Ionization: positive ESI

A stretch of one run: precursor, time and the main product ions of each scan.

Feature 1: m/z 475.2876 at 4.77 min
idx	peak_mz	int
1	87.0420	402
2	133.0858	652
3	133.1513	515
4	167.1026	402
5	173.1148	627
6	312.1580	552
7	322.2821	452
8	446.7851	414
9	452.2566	427
10	457.3709	552
11	473.2526	765
12	473.2972	1129
13	473.6810	464
14	475.2892	10000

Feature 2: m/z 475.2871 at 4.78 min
idx	peak_mz	int
1	89.0592	594
2	95.0873	527
3	99.0794	460
4	111.0806	422
5	115.0770	547
6	117.0902	508
7	277.1650	451
8	385.1740	441
9	468.7730	537
10	472.2771	786
11	472.3344	642
12	473.2508	585
13	473.2923	920
14	475.2892	10000

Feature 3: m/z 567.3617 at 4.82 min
idx	peak_mz	int
1	87.0452	1931
2	89.0630	3027
3	90.0631	1057
4	115.0734	1301
5	133.0853	2664
6	139.0771	1464
7	155.1062	1057
8	173.1084	1708
9	177.1121	2683
10	207.1275	1138
11	311.1811	1057
12	564.3455	10000
13	565.2508	1403
14	565.3665	7583

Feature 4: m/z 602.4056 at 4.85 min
idx	peak_mz	int
1	89.0590	6816
2	101.0599	5273
3	102.0712	5273
4	115.0754	5545
5	131.0677	6909
6	133.0858	10000
7	171.1385	9815
8	211.1331	5273
9	221.1342	5365
10	227.1281	6816
11	415.2351	5818
12	567.3248	7273
13	599.3227	9455
14	600.3539	9908

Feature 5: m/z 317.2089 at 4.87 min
idx	peak_mz	int
1	83.0780	385
2	164.0789	449
3	165.1299	385
4	169.0699	363
5	197.1911	716
6	209.1389	406
7	250.2542	566
8	259.1271	491
9	259.1926	385
10	280.2648	854
11	286.1134	385
12	298.2800	523
13	315.1891	1239
14	317.2104	10000

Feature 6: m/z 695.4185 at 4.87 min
idx	peak_mz	int
1	89.0600	423
2	101.0602	362
3	133.0857	693
4	173.1188	454
5	184.0686	408
6	221.1372	562
7	261.1379	354
8	574.5674	400
9	692.0643	508
10	692.4068	762
11	692.4402	500
12	693.3734	539
13	693.4184	547
14	695.4165	10000

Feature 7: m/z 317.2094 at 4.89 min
idx	peak_mz	int
1	107.0833	512
2	121.0989	550
3	157.1219	512
4	163.1221	683
5	191.1214	645
6	192.0609	645
7	197.1911	588
8	248.0797	588
9	248.1394	512
10	259.1681	1215
11	260.1661	740
12	263.2286	531
13	280.2721	987
14	317.2067	10000

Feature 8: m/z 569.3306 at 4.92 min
idx	peak_mz	int
1	89.0616	3643
2	102.0679	1573
3	115.0757	3179
4	133.0838	4475
5	171.1013	1882
6	177.1145	3950
7	188.1037	1605
8	227.1209	2068
9	399.2343	1790
10	409.2145	2469
11	566.3724	2377
12	567.2684	2191
13	567.3541	4939
14	569.3277	10000

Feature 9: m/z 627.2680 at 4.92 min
idx	peak_mz	int
1	80.0548	1214
2	87.0391	1060
3	89.0594	2274
4	133.0856	1888
5	227.0522	1041
6	246.9224	1098
7	253.1696	1118
8	321.6752	1098
9	624.0311	10000
10	624.3765	1118
11	625.0325	2062
12	625.2957	1060
13	625.3800	1522
14	627.2717	2158

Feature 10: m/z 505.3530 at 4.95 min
idx	peak_mz	int
1	89.0573	1230
2	97.0664	1646
3	149.1307	958
4	171.1415	1049
5	172.1415	904
6	173.1169	814
7	302.1799	723
8	317.1697	1627
9	318.1697	886
10	319.1850	778
11	502.2901	1176
12	503.2729	1465
13	503.3503	10000
14	505.3481	5586

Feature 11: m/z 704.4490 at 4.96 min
idx	peak_mz	int
1	83.0501	4378
2	87.0432	4109
3	89.0594	10000
4	103.0369	3242
5	115.0733	4378
6	133.0790	8377
7	168.1066	3622
8	173.1168	4596
9	177.1121	8219
10	235.0930	3189
11	393.2205	4161
12	671.3992	3027
13	701.3989	7027
14	702.4167	3405

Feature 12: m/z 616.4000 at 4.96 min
idx	peak_mz	int
1	89.0586	5693
2	115.0767	4087
3	133.0865	8721
4	177.1147	5073
5	269.9385	4453
6	287.9449	4343
7	289.9442	7188
8	329.9565	4417
9	331.9555	7261
10	351.9602	4124
11	393.9714	7554
12	413.9774	3940
13	477.9900	4670
14	540.0048	10000

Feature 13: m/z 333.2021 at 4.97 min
idx	peak_mz	int
1	149.0960	504
2	155.0780	523
3	173.1308	659
4	174.0640	620
5	195.1209	504
6	199.1104	504
7	210.1335	814
8	239.1080	640
9	293.1138	562
10	315.1950	562
11	316.2888	523
12	331.1416	523
13	331.1849	930
14	333.2049	10000

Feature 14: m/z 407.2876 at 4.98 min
idx	peak_mz	int
1	89.0581	596
2	93.0760	558
3	123.0798	577
4	151.0753	789
5	159.1121	942
6	213.0458	558
7	217.1577	558
8	227.1614	596
9	278.2145	558
10	304.2187	558
11	405.1812	673
12	405.2405	1230
13	405.2950	884
14	407.2910	10000

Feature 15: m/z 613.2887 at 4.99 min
idx	peak_mz	int
1	89.0568	2302
2	102.0673	1189
3	113.0627	2075
4	133.0852	2378
5	147.1042	1170
6	177.1120	1396
7	206.1296	1302
8	227.0605	1566
9	232.1416	1151
10	425.1853	3376
11	610.3541	1226
12	611.3182	2717
13	611.3714	2510
14	613.2960	10000

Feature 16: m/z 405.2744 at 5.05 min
idx	peak_mz	int
1	133.0847	333
2	137.0648	308
3	151.0441	283
4	184.0780	296
5	257.1107	517
6	267.1440	345
7	291.2341	308
8	339.1467	357
9	347.2581	296
10	369.2335	296
11	391.2904	320
12	403.2099	333
13	403.2771	3806
14	405.2719	10000

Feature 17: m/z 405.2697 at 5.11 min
idx	peak_mz	int
1	109.0643	360
2	110.1126	384
3	127.0748	348
4	157.0996	336
5	166.0858	408
6	175.0748	348
7	209.0934	360
8	330.0222	396
9	378.1943	360
10	384.0248	384
11	403.2459	912
12	403.2874	1129
13	403.3273	792
14	405.2721	10000

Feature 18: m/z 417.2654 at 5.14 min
idx	peak_mz	int
1	90.0450	821
2	139.1029	695
3	237.0822	547
4	269.9845	632
5	284.1383	842
6	301.1384	547
7	316.2159	611
8	335.1834	800
9	343.1959	1074
10	359.2114	1558
11	361.1248	569
12	373.1445	695
13	415.2506	2988
14	417.2638	10000

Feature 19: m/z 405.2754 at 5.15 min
idx	peak_mz	int
1	122.0354	383
2	173.0183	409
3	181.1144	396
4	209.0838	409
5	226.9727	434
6	273.0664	434
7	293.1314	396
8	304.1561	460
9	357.1647	409
10	359.1273	421
11	385.2823	498
12	403.2485	1801
13	403.2825	1788
14	405.2725	10000

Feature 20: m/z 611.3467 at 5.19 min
idx	peak_mz	int
1	89.0602	2291
2	133.0879	3660
3	160.1150	1608
4	173.1186	1726
5	177.1103	2559
6	189.1100	1577
7	210.1041	1666
8	227.1256	1995
9	409.2179	2173
10	433.2411	1697
11	597.3353	1637
12	609.3327	2440
13	609.3606	2471
14	611.3406	10000

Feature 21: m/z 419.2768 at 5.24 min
idx	peak_mz	int
1	153.0311	401
2	159.1200	401
3	169.0967	413
4	174.9679	366
5	225.1188	496
6	239.0762	354
7	249.1454	649
8	267.1532	484
9	298.1324	531
10	369.2456	378
11	401.2313	437
12	401.2644	378
13	417.2613	1996
14	419.2780	10000

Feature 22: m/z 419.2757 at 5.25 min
idx	peak_mz	int
1	97.0958	211
2	117.0148	197
3	121.0408	218
4	135.1192	239
5	210.1142	225
6	225.0854	211
7	237.0996	253
8	324.1946	225
9	330.6733	225
10	387.2615	197
11	391.2209	253
12	410.1552	246
13	417.2608	1843
14	419.2748	10000

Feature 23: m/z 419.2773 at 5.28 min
idx	peak_mz	int
1	107.0804	321
2	127.0771	293
3	205.1217	311
4	238.1386	415
5	247.9252	302
6	251.1519	340
7	275.1307	293
8	298.9929	311
9	349.2326	321
10	357.2077	293
11	404.2274	359
12	413.2036	311
13	417.2564	1622
14	419.2755	10000

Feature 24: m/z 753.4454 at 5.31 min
idx	peak_mz	int
1	133.0853	3811
2	135.0847	3049
3	168.1066	3452
4	173.1142	2466
5	177.1140	3093
6	217.1154	2466
7	367.1519	2377
8	461.2285	2556
9	750.4404	3811
10	751.3622	2512
11	751.4118	5112
12	751.4866	3542
13	751.6938	3586
14	753.4407	10000

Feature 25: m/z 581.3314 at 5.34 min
idx	peak_mz	int
1	125.0963	317
2	133.0850	617
3	168.1028	305
4	173.1060	293
5	191.1284	293
6	265.1347	341
7	275.1552	353
8	363.2090	317
9	388.1897	317
10	422.2841	335
11	578.3180	509
12	578.3488	803
13	579.3493	2185
14	581.3320	10000

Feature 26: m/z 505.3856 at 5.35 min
idx	peak_mz	int
1	89.0606	430
2	133.0859	765
3	141.0874	451
4	225.0997	3020
5	225.1389	440
6	226.1029	650
7	261.1371	503
8	350.3183	8091
9	351.3228	2578
10	453.3379	954
11	471.3470	493
12	487.3664	503
13	503.3351	4382
14	505.3871	10000

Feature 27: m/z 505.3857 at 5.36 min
idx	peak_mz	int
1	115.0734	447
2	177.1133	964
3	197.1339	388
4	207.1457	398
5	225.0983	3967
6	245.1161	428
7	333.2137	428
8	350.3180	9473
9	351.3208	1888
10	387.2521	437
11	503.2494	447
12	503.3366	4045
13	505.3852	10000

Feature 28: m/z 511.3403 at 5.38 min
idx	peak_mz	int
1	89.0607	425
2	103.0381	356
3	110.1034	316
4	184.0694	356
5	286.2257	356
6	291.1195	327
7	325.6602	327
8	353.3192	327
9	457.3610	435
10	475.3614	485
11	493.3160	376
12	508.3353	425
13	509.2766	475
14	511.3354	10000

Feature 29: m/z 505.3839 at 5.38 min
idx	peak_mz	int
1	109.1010	468
2	225.0983	2859
3	226.1009	488
4	282.2864	478
5	321.1812	382
6	342.2537	392
7	350.3184	9062
8	351.3185	1320
9	453.3298	555
10	485.2916	421
11	502.3275	382
12	503.2952	1625
13	503.3471	2820
14	505.3864	10000

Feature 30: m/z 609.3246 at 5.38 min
idx	peak_mz	int
1	89.0588	1121
2	115.0777	741
3	125.0936	681
4	129.0920	540
5	133.0860	861
6	166.0904	571
7	191.1266	521
8	310.1907	561
9	421.2187	1151
10	427.3584	611
11	437.2216	1011
12	606.4077	500
13	607.3853	981
14	609.3281	10000

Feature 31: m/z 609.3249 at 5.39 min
idx	peak_mz	int
1	80.0553	273
2	89.0603	425
3	131.0881	342
4	133.0853	587
5	134.0865	403
6	168.1114	291
7	279.1649	352
8	353.2095	338
9	421.2293	564
10	437.2081	310
11	606.3425	573
12	607.3746	611
13	607.4318	324
14	609.3242	10000

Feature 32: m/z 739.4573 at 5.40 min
idx	peak_mz	int
1	89.0608	2391
2	125.0925	1272
3	133.0836	2749
4	173.1178	1755
5	177.1092	1171
6	273.1110	1323
7	553.3609	1934
8	653.3704	1145
9	683.4019	1298
10	736.4082	1781
11	737.3990	2367
12	737.4448	2773
13	737.5037	6973
14	739.4537	10000

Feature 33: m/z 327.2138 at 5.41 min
idx	peak_mz	int
1	77.0049	1162
2	93.0717	1315
3	109.1028	1162
4	132.1045	948
5	133.1018	1162
6	171.0669	887
7	181.1191	795
8	211.0623	948
9	221.0958	795
10	247.1451	948
11	295.1801	887
12	307.0538	826
13	325.1797	1223
14	327.2131	10000

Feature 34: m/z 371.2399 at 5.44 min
idx	peak_mz	int
1	83.0867	663
2	191.1849	616
3	201.1631	640
4	243.9369	829
5	309.1828	735
6	326.1435	640
7	329.9962	735
8	339.0147	735
9	363.7001	687
10	368.3547	758
11	369.1758	1019
12	369.2525	735
13	369.3514	2228
14	371.2411	10000

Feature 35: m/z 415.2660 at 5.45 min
idx	peak_mz	int
1	81.0737	265
2	83.0507	354
3	133.0649	322
4	197.1879	249
5	207.1030	692
6	229.1440	297
7	369.2088	257
8	381.6515	297
9	395.8206	289
10	398.2917	297
11	413.1996	313
12	413.2849	884
13	413.6974	330
14	415.2657	10000

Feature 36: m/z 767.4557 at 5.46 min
idx	peak_mz	int
1	89.0598	760
2	129.0917	545
3	133.0847	1101
4	147.1031	533
5	177.1106	738
6	184.0739	681
7	379.2099	590
8	437.2250	772
9	579.3451	749
10	579.4056	522
11	765.3981	795
12	765.4393	1487
13	765.4899	613
14	767.4548	10000

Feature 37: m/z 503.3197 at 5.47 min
idx	peak_mz	int
1	137.0907	225
2	187.1460	274
3	219.1343	280
4	225.0987	1060
5	345.1972	467
6	347.1774	351
7	350.3150	3359
8	351.3171	796
9	443.2769	253
10	500.2993	357
11	500.3945	274
12	501.2758	500
13	501.3262	1240
14	503.3200	10000

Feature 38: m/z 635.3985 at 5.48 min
idx	peak_mz	int
1	89.0609	645
2	115.0738	638
3	125.0965	329
4	129.0928	361
5	133.0804	413
6	173.1218	329
7	191.1056	349
8	317.2080	548
9	319.1869	419
10	326.1800	349
11	493.2900	329
12	632.3841	316
13	633.4073	793
14	635.3978	10000

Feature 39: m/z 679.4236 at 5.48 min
idx	peak_mz	int
1	89.0611	830
2	99.0784	250
3	133.0830	470
4	177.1118	331
5	184.0708	290
6	213.1479	261
7	381.2352	244
8	415.2391	302
9	551.2964	261
10	676.3846	296
11	677.3260	395
12	677.3649	604
13	677.4345	598
14	679.4216	10000

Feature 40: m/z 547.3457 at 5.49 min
idx	peak_mz	int
1	81.0717	957
2	173.1217	691
3	199.1648	785
4	291.1295	754
5	333.1904	722
6	405.2614	738
7	429.2544	879
8	431.2737	973
9	531.3863	691
10	544.3217	801
11	544.3603	1051
12	545.2830	1099
13	545.3459	10000
14	545.4222	754

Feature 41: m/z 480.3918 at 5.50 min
idx	peak_mz	int
1	183.1055	591
2	199.1673	2316
3	200.1059	977
4	281.2972	1532
5	337.2834	531
6	350.3174	6055
7	351.3148	1520
8	369.1287	519
9	387.1584	507
10	477.2850	519
11	478.2870	458
12	478.3468	482
13	478.4076	1628
14	480.3890	10000

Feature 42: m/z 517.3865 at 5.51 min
idx	peak_mz	int
1	118.1112	280
2	121.0646	392
3	133.0841	344
4	196.0394	288
5	199.1652	304
6	334.2002	264
7	402.2335	264
8	503.5302	288
9	503.6621	384
10	503.7852	280
11	514.3677	400
12	515.3000	704
13	515.3558	2815
14	517.3828	10000

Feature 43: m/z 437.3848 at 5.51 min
idx	peak_mz	int
1	97.0945	342
2	139.0859	334
3	155.0799	359
4	155.1159	351
5	157.0988	3901
6	158.1004	435
7	199.1704	460
8	281.2950	309
9	317.2197	326
10	320.2974	426
11	435.2735	1086
12	435.3116	1378
13	435.3690	2581
14	437.3842	10000

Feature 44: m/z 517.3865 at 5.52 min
idx	peak_mz	int
1	85.0611	551
2	104.1090	576
3	161.1391	413
4	184.0739	513
5	345.2106	400
6	355.1381	488
7	408.7218	425
8	501.3206	488
9	514.3337	388
10	514.3588	450
11	515.3018	1365
12	515.3666	3704
13	515.7996	526
14	517.3869	10000

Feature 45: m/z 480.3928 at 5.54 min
idx	peak_mz	int
1	97.0640	340
2	104.1100	381
3	132.0915	330
4	149.1313	464
5	200.1023	2646
6	241.2729	391
7	282.2979	432
8	350.3170	6836
9	351.3250	1390
10	352.3256	360
11	366.2613	330
12	445.2972	340
13	478.4103	1010
14	480.3929	10000

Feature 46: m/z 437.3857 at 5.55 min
idx	peak_mz	int
1	99.0831	192
2	123.0451	207
3	155.0808	297
4	157.0961	2561
5	158.1010	354
6	200.1515	158
7	207.1407	203
8	285.1775	196
9	297.2405	162
10	320.2968	263
11	325.3217	177
12	435.3186	1377
13	435.3656	1719
14	437.3838	10000

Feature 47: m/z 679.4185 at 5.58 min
idx	peak_mz	int
1	143.1064	396
2	155.1094	381
3	173.1169	254
4	184.0694	357
5	233.1392	235
6	439.2631	240
7	491.3139	1169
8	492.3160	464
9	659.4177	235
10	661.3878	259
11	676.4371	289
12	677.3522	948
13	677.4706	421
14	679.4187	10000

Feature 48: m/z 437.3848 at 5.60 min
idx	peak_mz	int
1	133.0796	211
2	155.0827	287
3	157.0958	2700
4	200.1366	197
5	240.2702	278
6	245.1540	220
7	282.2773	265
8	325.3244	565
9	326.3220	202
10	350.3135	211
11	435.2701	561
12	435.3239	1094
13	435.3724	1099
14	437.3870	10000

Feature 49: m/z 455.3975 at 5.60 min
idx	peak_mz	int
1	121.1056	771
2	139.0895	645
3	157.0590	771
4	157.0979	2993
5	174.1299	1309
6	282.2814	5625
7	283.2807	1864
8	301.2247	753
9	401.1671	699
10	438.3883	896
11	439.3922	735
12	453.3298	1577
13	453.3733	1272
14	455.3958	10000

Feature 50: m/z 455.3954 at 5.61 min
idx	peak_mz	int
1	93.0683	703
2	157.0973	2094
3	158.0999	963
4	174.1259	1157
5	217.1635	793
6	217.1924	585
7	282.2798	4875
8	283.2830	611
9	438.3804	507
10	452.3661	572
11	453.2875	728
12	453.3190	559
13	453.3673	624
14	455.3973	10000

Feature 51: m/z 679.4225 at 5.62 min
idx	peak_mz	int
1	133.0848	3098
2	138.0960	928
3	175.0960	1002
4	177.1117	1354
5	184.0741	1521
6	211.1349	872
7	387.2430	909
8	491.2950	1243
9	515.3174	872
10	676.2180	1076
11	676.4021	1132
12	677.3735	3989
13	677.4843	1577
14	679.4203	10000

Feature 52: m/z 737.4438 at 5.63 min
idx	peak_mz	int
1	80.0570	1053
2	89.0616	1459
3	115.0745	1316
4	177.1193	957
5	333.2077	1028
6	359.2171	1005
7	467.1967	1005
8	484.3070	1268
9	678.4011	1077
10	734.4057	1483
11	735.4284	5742
12	735.4813	3276
13	735.5488	1053
14	737.4404	10000

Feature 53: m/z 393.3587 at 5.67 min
idx	peak_mz	int
1	97.0640	1526
2	227.0512	819
3	281.2936	1469
4	281.3289	876
5	282.2771	1187
6	311.7468	1045
7	349.1659	1074
8	355.1573	961
9	376.1789	819
10	391.2200	1243
11	391.2553	1724
12	391.3110	1469
13	391.3449	791
14	393.3600	10000

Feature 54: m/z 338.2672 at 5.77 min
idx	peak_mz	int
1	99.0817	412
2	107.0853	444
3	133.0995	412
4	161.0944	412
5	169.0982	428
6	189.1317	412
7	195.1215	364
8	203.1422	475
9	225.0480	364
10	281.1238	412
11	293.2908	428
12	319.2611	428
13	323.2029	491
14	338.2662	10000

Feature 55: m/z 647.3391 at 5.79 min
idx	peak_mz	int
1	113.0574	1021
2	133.0842	2135
3	216.1664	928
4	261.1502	1880
5	277.2212	1021
6	310.3136	998
7	331.1910	928
8	377.2375	905
9	382.1954	1345
10	394.1959	905
11	455.2172	1114
12	630.4161	975
13	645.4277	3318
14	647.3459	10000

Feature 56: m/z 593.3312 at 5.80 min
idx	peak_mz	int
1	133.0840	1818
2	135.1158	1437
3	211.0976	1232
4	249.1559	1349
5	385.2263	1290
6	421.2225	2200
7	436.4004	1173
8	512.4273	1437
9	517.3854	2229
10	590.3942	1936
11	590.9084	1495
12	591.3328	1642
13	591.3708	3518
14	593.3341	10000

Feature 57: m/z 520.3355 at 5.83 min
idx	peak_mz	int
1	89.0613	599
2	104.1073	866
3	122.0642	443
4	125.0027	562
5	166.0883	470
6	184.0742	3188
7	221.1407	498
8	504.3263	470
9	517.3428	1456
10	517.3674	1373
11	518.3143	1041
12	518.3503	784
13	518.3953	608
14	520.3387	10000

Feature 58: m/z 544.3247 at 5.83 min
idx	peak_mz	int
1	85.1034	978
2	97.1027	1414
3	111.1188	1332
4	160.0575	951
5	165.0948	951
6	227.1631	951
7	263.1442	1114
8	406.2536	1060
9	447.2795	1087
10	477.2697	1223
11	509.3315	1223
12	541.3066	2500
13	542.3385	2690
14	544.3234	10000

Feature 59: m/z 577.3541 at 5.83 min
idx	peak_mz	int
1	109.0968	3459
2	139.1176	3273
3	161.1255	3834
4	177.1265	4113
5	183.1007	4113
6	228.1509	3366
7	249.1492	3552
8	275.1306	4020
9	365.2260	3552
10	552.3096	5889
11	561.3182	3834
12	574.3406	9162
13	575.3262	7667
14	575.3616	10000

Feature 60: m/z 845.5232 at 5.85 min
idx	peak_mz	int
1	124.9979	747
2	184.0722	2759
3	291.1993	786
4	313.2352	671
5	323.0295	862
6	325.3206	3774
7	326.3221	1207
8	371.1638	747
9	510.2410	671
10	679.4362	671
11	824.5648	690
12	843.5094	1840
13	843.6741	671
14	845.5177	10000

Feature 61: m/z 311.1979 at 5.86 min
idx	peak_mz	int
1	79.0561	1263
2	109.0654	699
3	111.1163	1049
4	112.9963	753
5	191.1445	645
6	196.0902	753
7	234.1591	726
8	251.1947	672
9	293.2114	672
10	294.2173	672
11	302.7567	860
12	309.1359	779
13	309.2031	699
14	311.1980	10000

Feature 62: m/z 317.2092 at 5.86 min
idx	peak_mz	int
1	81.0704	831
2	88.0750	682
3	123.1132	653
4	125.1330	861
5	130.0873	801
6	133.1002	1127
7	149.0615	1068
8	187.1168	831
9	217.0812	1039
10	255.2159	1483
11	271.2087	742
12	304.1917	801
13	315.1907	831
14	317.2055	10000

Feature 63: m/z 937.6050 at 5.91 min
idx	peak_mz	int
1	133.0842	73
2	307.2632	232
3	308.2701	110
4	325.3241	149
5	599.1309	64
6	639.3461	104
7	641.3784	64
8	823.5008	163
9	933.5853	103
10	933.6506	479
11	934.6472	179
12	935.5123	84
13	935.5693	106
14	937.6045	10000

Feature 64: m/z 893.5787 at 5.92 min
idx	peak_mz	int
1	307.2637	167
2	308.2655	74
3	325.3185	150
4	595.3322	64
5	779.4769	244
6	780.4805	86
7	781.4898	74
8	854.6019	62
9	889.5559	81
10	889.6365	201
11	890.5693	69
12	890.6389	161
13	891.6517	66
14	893.5803	10000

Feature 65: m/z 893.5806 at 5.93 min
idx	peak_mz	int
1	133.0853	100
2	307.2633	171
3	308.2661	135
4	325.3264	97
5	326.3263	93
6	499.3067	54
7	595.3315	92
8	779.4704	137
9	889.6307	379
10	890.5370	75
11	890.6277	213
12	891.5001	82
13	891.5735	58
14	893.5796	10000

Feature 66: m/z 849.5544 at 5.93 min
idx	peak_mz	int
1	133.0888	80
2	184.0745	95
3	307.2634	72
4	308.2709	135
5	325.3211	375
6	326.3273	82
7	327.3242	70
8	735.4535	296
9	845.5117	85
10	845.6006	277
11	846.4476	79
12	846.5344	104
13	847.5286	150
14	849.5551	10000

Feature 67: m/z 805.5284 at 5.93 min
idx	peak_mz	int
1	133.0868	91
2	227.1221	86
3	240.1567	74
4	307.2631	149
5	308.2672	156
6	325.3235	258
7	507.2739	135
8	691.4220	200
9	801.4877	133
10	801.5682	212
11	802.4898	80
12	803.4305	118
13	803.4755	138
14	805.5273	10000

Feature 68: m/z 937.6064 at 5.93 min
idx	peak_mz	int
1	307.2643	407
2	308.2786	160
3	325.3223	137
4	326.3251	163
5	335.2160	166
6	393.3284	127
7	639.3881	156
8	640.3625	134
9	663.4004	124
10	754.9769	156
11	933.5190	130
12	933.6544	277
13	934.6473	264
14	937.6061	10000

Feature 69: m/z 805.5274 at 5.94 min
idx	peak_mz	int
1	177.1129	86
2	307.2592	107
3	308.2657	205
4	317.2017	99
5	325.3214	494
6	326.3279	185
7	507.2689	108
8	580.3035	86
9	766.5439	97
10	801.5841	292
11	802.5781	191
12	803.4803	96
13	803.5192	137
14	805.5287	10000

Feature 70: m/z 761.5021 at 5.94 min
idx	peak_mz	int
1	184.0758	123
2	308.2635	107
3	325.3222	485
4	479.2500	144
5	501.3293	107
6	647.3929	443
7	648.3807	137
8	663.4570	99
9	723.4290	140
10	757.4679	130
11	757.5318	130
12	758.4778	222
13	758.5468	125
14	761.5022	10000

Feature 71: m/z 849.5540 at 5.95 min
idx	peak_mz	int
1	184.0730	464
2	245.1460	141
3	308.2701	153
4	325.3193	845
5	326.3284	217
6	337.2802	153
7	735.4442	232
8	810.5436	164
9	845.5165	188
10	845.6121	170
11	846.5469	255
12	846.6119	182
13	847.4944	138
14	849.5532	10000

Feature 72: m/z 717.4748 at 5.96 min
idx	peak_mz	int
1	133.0837	509
2	166.0923	453
3	191.1091	292
4	325.3167	282
5	333.1750	297
6	337.2069	378
7	425.2812	257
8	478.2116	272
9	659.4052	252
10	682.4213	252
11	714.4523	328
12	715.4308	569
13	715.4782	297
14	717.4760	10000

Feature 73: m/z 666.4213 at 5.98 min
idx	peak_mz	int
1	89.0608	634
2	133.0869	1909
3	177.1110	507
4	184.0744	447
5	221.1404	1262
6	243.1492	427
7	307.2691	414
8	510.3445	387
9	655.4235	775
10	655.9377	394
11	663.4068	741
12	663.9332	2544
13	664.4375	2343
14	666.4162	10000

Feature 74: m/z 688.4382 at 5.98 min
idx	peak_mz	int
1	89.0600	1813
2	133.0867	917
3	177.1123	670
4	184.0736	588
5	199.1273	506
6	210.1202	465
7	243.1526	1108
8	353.2253	533
9	677.4438	746
10	677.9375	499
11	685.4316	465
12	685.9456	2415
13	686.4406	1799
14	688.4291	10000

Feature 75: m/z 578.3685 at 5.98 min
idx	peak_mz	int
1	87.0448	482
2	89.0613	1151
3	102.0669	421
4	123.0458	371
5	133.0839	872
6	177.1120	1008
7	199.1261	427
8	221.1372	445
9	483.7826	396
10	567.3701	421
11	575.3546	897
12	575.8828	928
13	576.3804	1200
14	578.3621	10000

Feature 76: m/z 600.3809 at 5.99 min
idx	peak_mz	int
1	89.0597	1115
2	99.1177	540
3	133.0878	999
4	155.1007	424
5	177.1114	1335
6	221.1403	570
7	254.1418	536
8	265.1621	380
9	505.2891	410
10	589.3900	609
11	597.3657	549
12	597.9003	1725
13	598.4014	1111
14	600.3762	10000

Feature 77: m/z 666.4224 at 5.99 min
idx	peak_mz	int
1	89.0605	654
2	124.0835	350
3	133.0877	801
4	155.0991	423
5	177.1147	886
6	178.1147	350
7	199.1279	694
8	221.1478	581
9	232.1270	293
10	339.2346	271
11	663.3993	1010
12	663.9377	2161
13	664.4224	1393
14	666.4161	10000

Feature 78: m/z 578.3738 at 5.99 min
idx	peak_mz	int
1	89.0604	5362
2	99.1156	1672
3	133.0851	10000
4	166.0902	3026
5	177.1122	3345
6	199.1274	1816
7	221.1382	2248
8	298.1642	1845
9	316.2244	2652
10	567.3708	2854
11	575.3500	8910
12	575.8870	4296
13	576.3868	5362
14	576.4921	2133

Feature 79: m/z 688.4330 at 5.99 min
idx	peak_mz	int
1	89.0608	1530
2	133.0881	1246
3	155.0980	547
4	177.1067	446
5	190.1193	608
6	227.2038	537
7	243.1508	810
8	309.1927	669
9	368.2487	496
10	518.2430	456
11	685.4213	840
12	685.9517	4701
13	686.4518	2988
14	688.4312	10000

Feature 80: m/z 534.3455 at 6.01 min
idx	peak_mz	int
1	89.0604	1427
2	133.0838	1019
3	177.1110	1354
4	188.1027	447
5	199.1263	769
6	221.1357	898
7	225.0994	606
8	276.1598	430
9	378.3459	1285
10	523.3443	567
11	531.3337	1225
12	531.8538	748
13	532.3585	425
14	534.3379	10000

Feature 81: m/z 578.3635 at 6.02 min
idx	peak_mz	int
1	85.1026	454
2	89.0605	787
3	133.0854	1620
4	155.0998	503
5	177.1135	1079
6	199.1237	579
7	221.1376	630
8	232.1315	444
9	243.1491	391
10	567.8831	417
11	575.3525	952
12	575.8879	1295
13	576.3879	873
14	578.3647	10000

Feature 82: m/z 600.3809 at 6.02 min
idx	peak_mz	int
1	89.0612	928
2	102.0695	545
3	133.0846	552
4	177.1122	735
5	188.1033	285
6	221.1376	865
7	227.2015	341
8	589.3909	644
9	589.8856	376
10	597.3757	760
11	597.8694	387
12	597.9091	802
13	598.4030	1393
14	600.3794	10000

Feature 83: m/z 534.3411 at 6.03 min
idx	peak_mz	int
1	89.0599	1659
2	133.0869	1356
3	155.0994	415
4	166.0903	425
5	177.1117	768
6	199.1252	338
7	221.1356	444
8	227.2000	721
9	378.3429	706
10	523.3516	459
11	531.3625	837
12	531.8518	693
13	532.3638	737
14	534.3380	10000

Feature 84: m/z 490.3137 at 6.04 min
idx	peak_mz	int
1	89.0592	1027
2	124.0821	701
3	133.0837	738
4	155.0986	749
5	177.1127	1048
6	210.1162	770
7	221.1384	834
8	243.1540	508
9	479.3187	668
10	487.3019	1925
11	487.3453	931
12	487.8020	690
13	488.3421	963
14	490.3125	10000

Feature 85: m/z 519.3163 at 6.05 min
idx	peak_mz	int
1	89.0607	1151
2	133.0856	814
3	144.0758	433
4	155.0975	356
5	177.1125	659
6	184.0756	535
7	227.1989	4436
8	228.2026	641
9	516.2970	423
10	516.3698	387
11	516.8278	659
12	517.3061	433
13	517.3737	1785
14	519.3151	10000

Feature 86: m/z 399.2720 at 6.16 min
idx	peak_mz	int
1	142.0990	129
2	145.1029	85
3	282.2799	2098
4	283.2680	391
5	370.3433	99
6	397.2211	109
7	397.2974	321
8	397.3418	405
9	399.2728	10000

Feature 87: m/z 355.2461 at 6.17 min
idx	peak_mz	int
1	102.0736	408
2	102.0923	341
3	114.0737	275
4	116.0578	215
5	169.1253	223
6	282.2786	237
7	283.2679	304
8	338.2410	171
9	338.3436	193
10	344.7089	178
11	353.2025	171
12	353.2654	1098
13	353.3206	312
14	355.2441	10000

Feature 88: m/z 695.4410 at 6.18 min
idx	peak_mz	int
1	89.0604	1057
2	133.0864	491
3	177.1136	521
4	221.1395	494
5	243.1534	458
6	265.1703	375
7	287.1719	283
8	684.4539	301
9	684.9434	423
10	692.4211	676
11	692.9587	2119
12	693.4736	5898
13	695.4359	10000

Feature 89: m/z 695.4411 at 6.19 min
idx	peak_mz	int
1	89.0602	838
2	99.1167	182
3	133.0853	692
4	177.1124	610
5	221.1374	383
6	265.1640	409
7	684.4492	479
8	684.9533	232
9	692.4285	374
10	692.9613	1976
11	693.4673	4504
12	695.4371	10000

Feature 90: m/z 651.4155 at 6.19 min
idx	peak_mz	int
1	89.0587	739
2	113.1321	207
3	117.0925	207
4	133.0872	739
5	166.0919	245
6	177.1124	755
7	199.1271	259
8	221.1395	527
9	265.1646	268
10	640.4179	336
11	648.4019	658
12	648.9280	1436
13	649.4443	3667
14	651.4114	10000

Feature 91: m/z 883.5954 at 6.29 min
idx	peak_mz	int
1	371.3236	51
2	393.3069	72
3	513.3561	62
4	879.6539	159
5	880.6418	111
6	881.5833	258
7	883.5955	10000
